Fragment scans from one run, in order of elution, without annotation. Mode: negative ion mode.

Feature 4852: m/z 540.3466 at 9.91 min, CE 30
Ion m/z      INTENSITY
=========================
480.3272     2
479.3251     7
478.3274     7
61.9883      100
60.0171      3
59.0138      48

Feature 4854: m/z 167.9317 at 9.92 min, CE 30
Ion m/z      INTENSITY
=========================
167.9314     3
166.0509     9
153.0067     8
150.9887     11
150.0088     3
149.0094     23
125.0971     20
94.9806      12
84.9512      10
82.9541      100
76.9700      26
61.9883      79

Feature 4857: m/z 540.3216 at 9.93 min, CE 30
Ion m/z      INTENSITY
=========================
480.3285     2
479.3263     7
478.3283     6
61.9883      100
60.0172      3
59.0138      51

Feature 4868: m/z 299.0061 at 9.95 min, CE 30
Ion m/z      INTENSITY
=========================
297.2433     4
297.1533     7
218.0065     8
217.0029     100
174.9924     23
59.0138      60

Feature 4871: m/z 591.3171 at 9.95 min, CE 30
Ion m/z      INTENSITY
=========================
555.3055     5
466.2532     2
465.2535     5
226.9867     11
112.9856     100
68.9957      39
61.9883      10
59.0137      3

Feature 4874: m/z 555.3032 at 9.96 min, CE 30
Ion m/z      INTENSITY
=========================
555.3036     11
540.2740     2
539.2701     2
467.2530     3
466.2546     22
465.2532     55
448.2455     2
447.2414     4
244.9973     6
228.9840     3
227.9868     16
226.9868     100
210.9554     8
209.9766     2
208.9761     16
61.9883      6
59.0139      5

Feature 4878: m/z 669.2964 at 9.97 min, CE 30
Ion m/z      INTENSITY
=========================
609.5829     4
608.5815     15
607.5778     22
342.3210     2
341.3171     7
339.3007     2
326.3259     3
325.3222     9
304.9638     3
112.9856     79
68.9957      26
61.9883      100
60.0170      2
59.0138      75

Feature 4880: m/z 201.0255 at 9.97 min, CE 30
Ion m/z      INTENSITY
=========================
201.0254     21
199.1707     4
174.9923     5
160.9771     2
159.0150     5
157.0354     8
59.0138      100

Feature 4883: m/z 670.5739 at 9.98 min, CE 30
Ion m/z      INTENSITY
=========================
609.5846     3
608.5806     5
112.9856     63
68.9957      22
61.9883      100
59.0138      18

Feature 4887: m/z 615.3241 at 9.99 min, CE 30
Ion m/z      INTENSITY
=========================
557.3039     3
556.3046     14
555.3032     28
539.2715     3
467.2531     3
466.2550     20
465.2531     55
447.2420     2
244.9967     4
228.9841     3
227.9869     17
226.9868     100
210.9556     5
208.9762     12

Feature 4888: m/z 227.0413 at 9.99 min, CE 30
Ion m/z      INTENSITY
=========================
167.0202     4
59.0138      100

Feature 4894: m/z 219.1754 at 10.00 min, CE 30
Ion m/z      INTENSITY
=========================
219.1752     100
217.0029     19
178.9852     6
176.9970     2
175.9959     10
174.9923     34
132.9821     2
61.9883      9
61.0179      2
60.0171      10
59.0138      96

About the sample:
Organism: Homo sapiens
Instrument: Thermo Q Exactive Orbitrap
Study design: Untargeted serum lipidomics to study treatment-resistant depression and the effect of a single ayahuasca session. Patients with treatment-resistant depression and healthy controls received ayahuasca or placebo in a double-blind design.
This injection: treatment: ayahuasca; material: blood serum; clinical group: healthy control; chromatography: Reversed phase; ACQUITY UPLC BEH C18 (50 x 2.1 mm, 1.7 µm); sample source: Blood serum
Study: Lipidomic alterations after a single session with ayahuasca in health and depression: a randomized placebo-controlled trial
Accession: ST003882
